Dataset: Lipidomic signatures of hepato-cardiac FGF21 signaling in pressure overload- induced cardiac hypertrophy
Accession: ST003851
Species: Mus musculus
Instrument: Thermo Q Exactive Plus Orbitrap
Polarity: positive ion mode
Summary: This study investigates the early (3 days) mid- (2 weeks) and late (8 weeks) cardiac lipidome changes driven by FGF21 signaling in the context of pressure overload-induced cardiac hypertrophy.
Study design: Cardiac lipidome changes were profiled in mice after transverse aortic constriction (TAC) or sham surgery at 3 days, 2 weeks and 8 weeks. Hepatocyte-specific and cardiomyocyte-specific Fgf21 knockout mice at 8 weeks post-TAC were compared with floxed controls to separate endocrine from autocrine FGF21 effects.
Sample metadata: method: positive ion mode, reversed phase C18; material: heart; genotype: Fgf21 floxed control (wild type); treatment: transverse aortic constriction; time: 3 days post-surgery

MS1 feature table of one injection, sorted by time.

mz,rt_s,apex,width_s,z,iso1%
195.123,738,1.5e5,28,-,-
798.638,738,1.0e5,33,-,-
852.588,738,7.5e4,18,-,-
823.606,740,8.2e4,19,-,-
778.576,744,1.3e6,15,1,47
800.557,745,1.9e5,15,1,45
657.486,747,5.6e5,12,1,40
678.603,747,2.8e5,11,1,47
339.289,747,1.8e5,12,-,-
337.273,747,1.7e5,12,-,-
601.520,747,1.4e5,12,1,40
738.624,747,9.1e4,13,1,45
756.636,748,3.4e5,11,1,46
664.588,748,3.4e5,11,1,44
795.636,748,2.5e5,18,1,45
720.650,748,1.6e5,12,1,47
619.530,748,1.5e5,10,1,35
574.556,749,1.7e6,10,1,39
614.549,749,8.9e5,10,1,40
778.617,749,3.3e5,11,1,51
792.591,749,1.4e5,20,1,49
352.232,749,8.6e4,67,-,-
636.604,750,4.1e5,11,1,39
679.672,750,4.1e5,10,1,41
693.687,750,3.3e5,10,1,45
651.640,750,1.5e5,10,1,41
1233.071,750,7.5e4,9,1,80
650.620,751,5.7e5,11,1,41
754.575,752,5.7e5,16,1,46
808.586,754,4.9e5,15,1,48
761.654,755,1.2e6,16,1,45
783.636,755,1.4e5,17,-,-
624.237,755,1.3e5,11,1,50
162.076,756,2.1e5,198,-,-
872.653,756,8.3e4,22,-,-
473.265,756,1.4e5,82,-,-
716.560,756,9.1e4,15,1,43
605.551,758,1.5e5,15,1,42
768.552,760,1.2e6,17,1,44
790.534,760,2.9e5,16,1,43
833.674,760,1.2e5,15,1,53
660.557,760,9.1e4,14,1,54
847.690,760,8.8e4,15,1,60
1492.131,760,7.8e4,11,1,77
846.637,761,1.9e5,19,1,54
774.592,764,9.9e4,13,-,-
195.123,767,1.4e5,12,-,-
700.564,767,9.9e4,18,1,43
225.209,768,2.0e5,68,-,-
239.225,768,9.6e4,76,-,-
1359.850,769,1.7e5,14,1,74
767.579,769,1.2e5,15,-,-
227.206,769,7.2e4,56,-,-
211.193,770,1.7e5,72,-,-
1337.868,770,9.1e4,12,1,83
818.567,776,2.1e5,14,1,46
162.128,776,7.2e4,161,-,-
574.556,777,1.8e5,10,-,-
592.566,778,3.7e5,10,1,40
1333.833,778,1.6e5,9,1,64
1311.851,778,9.0e4,9,1,83
880.612,778,7.8e4,12,-,-
796.585,779,1.7e6,12,1,50
870.697,779,2.6e5,9,1,53
793.612,779,2.4e5,10,1,51
855.660,779,1.7e5,11,1,61
912.744,779,1.2e5,9,1,66
302.196,779,8.2e4,179,-,-
809.669,779,7.0e4,7,-,-
869.676,780,2.6e5,11,1,54
856.681,780,2.4e5,11,1,72
898.728,780,1.9e5,10,1,62
636.556,780,1.3e5,10,1,41
822.601,781,3.4e5,15,1,51
644.597,781,2.3e5,6,1,34
853.676,781,1.6e5,10,1,45
434.275,781,9.2e4,84,-,-
782.650,781,8.4e4,6,-,-
626.587,781,8.4e4,6,-,-
802.678,781,7.6e4,12,-,-
831.694,783,1.9e6,11,1,53
813.684,783,9.2e5,12,1,49
876.647,783,4.2e5,13,1,50
794.567,783,2.6e5,9,1,38
817.902,783,1.1e5,11,-,-
902.663,783,7.5e4,18,-,-
772.587,784,1.7e6,14,1,44
805.679,784,1.1e6,9,1,52
354.284,784,2.9e5,249,-,-
165.091,784,7.2e4,215,-,-
422.384,784,6.8e4,19,-,-
610.624,786,2.3e5,27,1,47
756.591,786,2.1e5,9,1,51
748.261,786,1.8e5,8,-,-
556.442,786,1.3e5,44,-,-
600.468,786,1.0e5,17,-,-
764.608,786,9.9e4,14,-,-
546.400,786,9.9e4,26,-,-
832.585,786,8.6e4,27,-,-
352.305,786,8.1e4,30,-,-
658.510,786,8.1e4,11,-,-
380.336,786,7.8e4,20,-,-
565.567,788,1.5e6,17,1,36
746.606,788,1.1e6,14,1,47
662.572,788,7.8e5,6,-,-
798.602,788,5.0e5,8,-,-
599.503,788,3.9e5,12,1,39
623.620,788,3.4e5,17,1,27
438.378,788,2.7e5,34,-,-
482.405,788,2.6e5,25,1,32
1204.777,788,2.4e5,10,1,67
784.586,788,2.1e5,33,-,-
872.680,788,2.0e5,9,1,70
1187.749,788,1.9e5,11,1,78
512.415,788,1.5e5,36,-,-
540.447,788,1.3e5,19,-,-
756.849,788,1.2e5,6,-,-
1209.733,788,1.2e5,6,-,-
284.331,788,1.1e5,108,-,-
476.322,788,9.2e4,81,-,-
326.378,788,7.6e4,114,-,-
874.668,789,1.7e6,11,1,62
742.575,789,5.5e5,7,1,43
824.652,789,4.6e5,11,-,-
526.431,789,2.3e5,36,1,27
424.363,789,2.1e5,39,-,-
468.389,789,1.8e5,34,-,-
570.457,789,1.8e5,25,-,-
768.591,789,1.8e5,9,-,-
452.394,789,1.6e5,22,-,-
496.420,789,1.5e5,27,-,-
614.484,789,1.3e5,33,-,-
1169.741,789,1.1e5,6,-,-
562.403,789,1.1e5,20,-,-
820.583,789,1.1e5,23,-,-
408.368,789,1.0e5,27,-,-
849.619,789,9.4e4,17,-,-
863.635,789,9.1e4,16,-,-
337.273,789,8.9e4,14,-,-
696.650,789,8.8e4,77,-,-
275.277,789,8.1e4,29,-,-
504.353,789,7.6e4,81,-,-
806.570,791,1.7e6,35,1,56
786.601,791,1.3e6,24,1,42
759.638,791,1.2e6,23,1,43
666.687,791,1.1e6,14,1,46
825.683,791,1.0e6,9,1,54
762.602,791,1.0e6,21,1,48
810.600,791,1.0e6,23,1,63
864.647,791,9.2e5,7,1,54
184.073,791,8.3e5,21,-,-
785.653,791,7.7e5,18,1,46
891.694,791,6.8e5,6,-,-
758.570,791,4.9e5,36,1,51
860.685,791,4.9e5,9,1,49
818.641,791,3.9e5,14,1,45
811.668,791,3.8e5,19,1,46
790.575,791,3.3e5,24,1,46
846.669,791,3.0e5,17,1,51
792.591,791,2.8e5,23,1,38
756.626,791,2.5e5,16,1,44
818.236,791,1.8e5,11,-,-
720.591,791,1.7e5,25,-,-
358.367,791,1.6e5,23,-,-
394.352,791,1.5e5,19,-,-
813.619,791,1.4e5,18,-,-
864.625,791,1.4e5,15,-,-
794.606,791,1.3e5,25,-,-
584.473,791,1.2e5,21,-,-
820.620,791,7.8e4,12,-,-
450.306,791,7.6e4,29,-,-
736.576,791,7.0e4,19,-,-
488.322,791,7.0e4,83,-,-
840.647,793,1.5e6,17,1,55
826.571,793,9.6e5,9,1,56
782.570,793,3.8e5,35,1,49
822.635,793,3.8e5,8,-,-
785.589,793,1.2e5,21,-,-
892.653,793,1.1e5,14,-,-
400.269,793,7.2e4,85,-,-
866.663,795,8.1e5,17,1,50
612.592,795,7.1e5,8,-,-
821.650,795,5.9e5,12,1,39
568.566,795,3.5e5,8,-,-
392.264,795,1.1e5,91,-,-
501.408,795,1.1e5,21,-,-
878.660,795,1.1e5,24,-,-
372.347,795,9.9e4,33,-,-
282.279,795,9.8e4,25,-,-
856.583,795,8.2e4,22,-,-
180.102,795,8.0e4,212,-,-
404.300,795,8.0e4,70,-,-
448.327,795,7.3e4,87,-,-
402.248,795,7.2e4,88,-,-
368.424,797,7.0e5,106,1,27
734.570,797,6.4e5,24,1,44
341.304,797,5.9e5,10,-,-
662.572,797,4.4e5,8,-,-
792.554,797,3.8e5,41,1,45
709.515,797,3.1e5,25,-,-
478.389,797,2.4e5,21,1,36
776.595,797,2.3e5,10,-,-
770.604,797,2.2e5,8,-,-
542.566,797,2.2e5,37,-,-
852.647,797,2.1e5,34,1,56
714.581,797,1.7e5,12,-,-
487.506,797,1.4e5,38,-,-
831.572,797,1.2e5,36,-,-
436.342,797,8.5e4,28,-,-
695.499,797,8.2e4,15,-,-
745.594,797,7.7e4,19,-,-
634.452,797,7.5e4,31,-,-
610.577,797,7.4e4,36,-,-
330.227,797,7.2e4,178,-,-
195.185,797,7.1e4,12,-,-
400.378,797,7.1e4,26,-,-
597.613,797,6.8e4,8,-,-
770.651,799,4.1e5,10,-,-
391.283,799,4.0e5,30,1,27
828.583,799,2.6e5,14,-,-
753.566,799,2.1e5,22,-,-
450.357,799,1.9e5,27,-,-
492.404,799,1.4e5,20,-,-
396.456,799,1.2e5,46,-,-
378.248,799,1.2e5,88,-,-
416.300,799,1.1e5,72,-,-
836.543,799,1.0e5,44,-,-
748.528,799,9.3e4,25,-,-
458.420,799,7.6e4,20,-,-
807.609,801,1.9e6,10,1,26
760.586,801,1.9e6,20,1,45
588.572,801,1.8e6,12,-,-
828.646,801,1.5e6,14,1,48
850.668,801,9.5e5,10,1,57
802.677,801,6.4e5,12,-,-
822.601,801,5.1e5,6,-,-
854.662,801,2.4e5,8,1,52
430.389,801,1.7e5,28,-,-
794.643,801,1.6e5,20,-,-
515.424,801,9.9e4,25,-,-
416.373,801,7.6e4,87,-,-
472.436,801,7.3e4,20,-,-
718.611,803,1.7e6,10,1,43
775.669,803,1.1e6,6,1,51
371.315,803,3.9e5,28,1,21
778.590,803,3.8e5,58,1,54
876.683,803,3.5e5,8,-,-
830.568,803,2.4e5,31,-,-
798.637,803,2.3e5,10,-,-
339.344,803,1.1e5,27,-,-
744.627,805,4.0e5,12,-,-
824.614,805,2.8e5,25,-,-
419.315,805,1.8e5,112,-,-
522.597,805,1.2e5,55,-,-
168.102,805,1.0e5,172,-,-
459.475,805,9.3e4,33,-,-
237.148,805,8.1e4,80,-,-
485.387,805,7.3e4,83,-,-
329.005,805,6.8e4,66,-,-
612.555,807,1.9e6,8,-,-
819.692,807,8.6e5,8,1,50
845.721,807,8.5e5,8,1,56
313.273,807,3.2e5,10,-,-
825.622,807,3.2e5,10,1,44
732.590,809,1.5e6,8,1,58
514.534,809,6.4e5,32,1,42
848.684,809,4.8e5,8,1,51
604.602,809,3.6e5,14,-,-
812.615,809,2.6e5,10,-,-
665.460,809,2.4e5,57,-,-
1206.792,809,1.3e5,10,-,-
512.503,809,1.1e5,53,-,-
427.377,809,9.8e4,8,-,-
874.700,811,1.5e6,8,1,51
688.587,811,1.2e6,10,-,-
339.289,811,1.2e6,8,-,-
839.699,811,9.9e5,6,1,52
424.487,811,8.1e5,36,1,32
838.628,811,6.6e5,10,1,51
603.535,811,5.4e5,6,-,-
808.623,811,4.9e5,6,-,-
601.519,811,1.9e5,12,-,-
819.608,811,1.7e5,10,-,-
843.648,811,1.6e5,8,-,-
283.175,811,1.4e5,305,-,-
543.569,811,1.1e5,32,-,-
848.615,813,1.1e6,8,-,-
892.654,813,1.1e5,12,-,-
788.618,815,9.6e5,27,-,-
866.663,815,9.0e5,10,1,48
892.678,815,6.9e5,8,1,62
846.621,815,3.1e5,14,1,43
762.637,815,2.8e5,10,-,-
872.637,815,9.5e4,23,-,-
337.273,817,2.4e5,12,-,-
638.608,817,2.1e5,16,1,30
669.542,817,1.6e5,11,-,-
501.408,817,9.2e4,12,-,-
597.613,817,8.8e4,39,-,-
515.424,817,8.2e4,8,-,-
868.678,819,1.5e6,10,1,54
800.617,819,1.1e6,6,-,-
698.255,819,6.4e5,6,-,-
744.591,819,2.3e5,12,-,-
756.635,819,2.0e5,10,-,-
798.682,819,9.8e4,8,-,-
642.580,821,1.7e6,8,-,-
679.671,821,1.2e6,8,-,-
850.630,821,7.9e5,12,1,50
460.269,821,7.9e4,69,-,-
380.264,821,7.7e4,25,-,-
825.619,823,5.2e5,9,-,-
904.678,823,5.0e5,5,1,53
909.707,823,4.0e5,6,1,67
811.666,823,3.7e5,11,-,-
710.518,823,8.9e4,59,-,-
732.626,824,2.1e5,16,1,44
707.491,824,1.8e5,38,1,49
900.716,824,1.3e5,19,-,-
570.597,824,7.4e4,24,-,-
184.073,826,1.5e6,6,-,-
833.709,826,1.3e6,6,1,49
859.737,826,7.4e5,4,1,53
839.639,826,2.9e5,9,1,44
902.699,826,2.5e5,7,1,63
236.164,826,7.0e4,13,-,-
858.637,826,3.3e5,6,-,-
826.630,826,3.0e5,8,1,52
830.644,826,1.9e5,4,-,-
668.619,826,1.0e5,53,-,-
824.167,826,9.8e4,6,-,-
420.318,826,8.7e4,6,-,-
895.698,826,7.1e4,7,-,-
830.662,828,1.2e6,9,1,46
804.647,828,6.1e5,9,1,53
721.507,828,5.0e5,19,1,49
651.651,828,2.8e5,8,-,-
876.685,828,2.2e5,8,1,62
808.581,828,6.8e4,12,-,-
680.703,829,1.0e6,10,1,45
832.621,829,8.4e5,5,1,56
593.598,829,8.4e5,10,1,39
694.719,829,5.3e5,10,1,45
808.622,829,5.2e5,5,1,54
862.631,829,3.3e5,6,-,-
694.496,830,1.9e5,33,1,50
908.644,830,1.1e5,10,-,-
708.512,832,7.1e5,37,1,46
666.640,832,6.5e5,5,1,49
640.625,832,1.0e6,8,1,42
880.679,832,1.4e5,6,-,-
778.554,832,1.3e5,54,-,-
740.641,832,1.2e5,8,-,-
722.527,834,1.5e6,35,1,51
596.598,834,4.7e5,8,1,42
211.193,834,2.9e5,14,-,-
810.636,834,2.0e5,11,-,-
685.436,834,9.5e4,13,-,-
728.604,834,8.5e4,14,-,-
758.606,836,1.8e6,8,1,47
798.683,836,1.8e6,8,1,45
776.653,836,1.6e6,12,1,46
802.670,836,1.1e6,10,1,47
732.591,836,1.0e6,8,1,41
820.664,836,7.5e5,11,-,-
780.588,836,3.1e5,8,-,-
852.687,836,2.9e5,11,-,-
227.206,836,1.1e5,13,-,-
714.588,836,7.3e4,41,-,-
735.734,838,1.5e6,7,1,47
692.666,838,1.3e6,8,1,46
656.594,838,1.3e6,7,-,-
624.640,838,1.3e6,42,1,35
678.651,838,7.7e5,8,-,-
693.687,838,6.6e5,8,-,-
537.535,838,6.5e5,64,-,-
638.656,838,5.9e5,64,-,-
838.632,838,5.3e5,7,1,57
676.671,838,1.9e5,46,1,49
316.211,838,8.7e4,164,-,-
213.190,838,8.7e4,11,-,-
162.128,838,8.5e4,70,-,-
878.700,838,8.3e4,7,-,-
770.651,838,8.2e4,37,-,-
918.694,840,1.1e6,7,1,68
804.705,840,7.1e5,7,1,26
856.678,840,6.5e5,10,1,57
680.480,840,4.9e5,58,1,46
736.543,840,4.1e5,38,1,48
624.629,840,2.4e5,17,1,43
251.196,840,6.9e4,12,-,-
841.714,841,1.0e6,7,1,61
760.622,841,7.7e5,7,1,48
374.341,841,1.2e5,143,-,-
922.659,841,1.2e5,15,-,-
668.694,841,6.9e4,32,-,-
873.752,842,6.2e5,5,1,60
640.587,842,4.9e5,6,1,46
902.732,842,1.7e5,5,-,-
746.642,842,1.7e5,9,1,44
